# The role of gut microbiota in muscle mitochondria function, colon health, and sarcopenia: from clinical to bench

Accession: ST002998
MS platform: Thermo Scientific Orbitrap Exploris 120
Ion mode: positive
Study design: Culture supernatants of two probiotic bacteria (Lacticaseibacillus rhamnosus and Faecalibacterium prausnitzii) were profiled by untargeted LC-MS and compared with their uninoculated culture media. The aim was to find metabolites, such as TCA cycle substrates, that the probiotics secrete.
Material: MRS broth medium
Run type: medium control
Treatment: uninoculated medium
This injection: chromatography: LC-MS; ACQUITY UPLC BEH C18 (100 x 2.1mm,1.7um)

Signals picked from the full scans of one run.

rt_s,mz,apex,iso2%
207,849.9,8.5e5,-
207,949.5,8.5e5,-
207,920.5,7.9e5,-
207,1043.5,7.4e5,-
207,633.5,7.3e5,-
207,984.1,6.9e5,-
207,233.1,6.6e5,-
207,743.0,6.4e5,-
208,410.0,7.6e6,-
208,246.0,7.2e6,-
208,120.1,5.3e6,-
208,656.0,5.1e6,-
208,644.9,3.6e6,12
208,808.9,3.3e6,-
208,562.9,2.9e6,-
208,497.0,2.8e6,-
208,597.5,2.7e6,-
208,415.0,1.8e6,-
208,268.0,1.5e6,-
208,685.9,1.2e6,-
208,832.9,1.2e6,-
208,621.5,1.2e6,-
208,768.4,1.1e6,-
208,469.1,1.0e6,-
208,305.1,1.0e6,-
208,699.3,9.4e5,-
208,767.9,9.2e5,-
208,387.1,9.0e5,-
208,721.0,8.2e5,-
208,592.4,8.0e5,-
208,603.9,7.8e5,-
208,551.4,7.4e5,-
208,781.3,7.1e5,-
208,757.0,5.8e5,-
209,333.0,2.8e6,-
209,480.9,2.5e6,-
209,579.0,1.8e6,-
209,74.1,1.1e6,-
209,102.1,1.0e6,-
209,240.1,7.9e5,-
209,668.9,7.9e5,-
209,661.0,7.9e5,-
209,727.4,6.6e5,-
209,218.1,6.1e5,-
209,750.9,6.0e5,-
209,250.9,3.5e6,-
209,398.9,2.2e6,-
209,680.3,1.3e6,-
209,438.9,7.1e5,-
209,586.9,6.9e5,-
210,125.0,2.6e6,-
210,598.3,1.9e6,11
210,316.9,1.9e6,-
210,200.1,1.6e6,-
210,211.0,1.2e6,-
210,372.2,7.6e5,-
211,265.1,5.6e6,-
211,389.2,4.9e6,-
211,234.9,1.3e6,14
211,274.9,9.3e5,-
211,310.2,9.1e5,-
211,103.0,5.8e5,-
211,356.9,5.5e5,-
211,282.2,1.4e6,-
211,197.1,1.3e6,-
211,345.2,9.5e5,-
211,536.2,7.1e5,-
211,168.9,5.7e5,-
211,336.2,5.3e5,-
212,260.2,8.0e6,-
212,227.1,1.9e6,-
212,199.1,1.4e6,-
212,336.1,6.2e5,-
212,525.2,6.1e5,-
212,748.4,5.9e5,-
212,198.1,5.9e5,-
212,668.4,5.3e5,-
213,147.1,2.5e6,-
213,263.1,1.6e6,-
213,371.2,1.2e6,-
213,234.1,1.1e6,-
213,181.1,8.4e5,-
213,256.1,6.7e5,-
213,592.3,5.7e5,-
213,430.2,3.0e6,6
213,144.1,2.5e6,-
213,388.2,2.1e6,-
213,283.1,2.0e6,-
213,292.1,1.4e6,-
213,549.2,1.0e6,-
213,223.1,8.1e5,-
213,559.3,7.4e5,-
213,452.2,7.1e5,-
213,527.2,7.0e5,-
213,583.3,6.1e5,-
213,744.4,5.9e5,-
214,348.1,4.0e6,3
214,182.1,3.2e6,-
214,301.1,2.9e6,-
214,314.1,2.9e6,-
214,76.0,2.3e6,-
214,323.1,2.1e6,-
214,479.2,1.5e6,-
214,561.3,1.3e6,-
214,307.1,1.2e6,-
214,308.1,9.4e5,-
214,457.2,6.8e5,-
214,519.3,5.6e5,-
215,576.3,4.0e6,-
215,727.3,2.0e6,-
215,554.3,1.4e6,-
215,611.3,9.2e5,-
215,117.1,7.6e5,-
215,749.3,7.3e5,-
215,385.2,7.0e5,-
215,624.3,6.7e5,-
215,670.3,6.4e5,-
215,901.4,5.8e5,16
215,460.2,5.3e5,-
215,566.3,7.6e6,-
215,513.3,6.6e6,6
215,394.2,6.5e6,2
215,372.2,3.8e6,-
215,149.0,3.6e6,5
215,210.0,3.4e6,-
215,75.0,2.6e6,-
215,74.0,2.2e6,-
215,319.2,1.9e6,-
215,544.3,1.8e6,-
215,451.2,1.4e6,-
215,801.4,1.4e6,28
215,257.2,1.3e6,-
215,375.1,1.3e6,-
215,588.2,1.3e6,-
215,397.1,1.2e6,-
215,705.3,1.1e6,-
215,584.1,1.0e6,-
215,416.2,1.0e6,-
215,361.2,9.7e5,-
215,582.2,9.3e5,-
215,410.2,9.3e5,-
215,341.2,8.9e5,-
215,332.2,7.9e5,-
215,604.3,7.3e5,-
215,603.2,6.6e5,-
215,124.0,5.9e5,-
216,365.1,5.5e6,-
216,247.1,4.2e6,-
216,196.1,1.4e6,-
216,657.3,9.8e5,-
217,635.3,6.6e6,10
217,613.3,2.5e6,-
217,284.1,2.5e6,-
217,225.1,8.0e5,-
217,273.1,7.6e5,-
217,362.2,7.5e5,-
217,651.2,6.9e5,-
217,291.1,6.1e5,-
217,683.3,6.0e5,-
217,306.1,6.0e5,-
217,360.1,5.9e5,-
217,230.1,3.9e6,-
217,496.8,2.0e6,-
217,302.1,1.2e6,-
217,497.3,1.1e6,-
217,331.2,1.1e6,-
217,353.1,1.0e6,-
217,300.2,8.2e5,-
217,608.3,6.6e5,-
217,678.3,5.8e5,-
217,509.2,5.4e5,-
218,853.4,4.7e6,13
218,211.1,3.3e6,-
218,204.1,3.1e6,-
218,753.4,2.9e6,-
218,226.1,2.9e6,-
218,216.1,2.7e6,-
218,614.3,2.1e6,-
218,160.1,2.0e6,-
218,775.4,1.9e6,18
218,358.2,1.7e6,-
218,144.1,1.4e6,-
218,875.4,1.0e6,-
218,585.3,9.6e5,-
218,1013.5,9.0e5,24
218,831.4,8.9e5,-
218,848.4,7.5e5,-
218,926.5,7.0e5,19
218,192.1,6.1e5,-
218,255.1,5.3e5,-
219,521.2,7.5e6,-
219,499.2,3.2e6,-
219,180.1,2.3e6,-
219,876.4,2.2e6,-
219,537.2,1.7e6,-
219,556.3,1.4e6,-
219,412.2,1.2e6,-
219,579.3,9.6e5,-
219,244.6,8.8e5,-
219,229.1,3.7e6,-
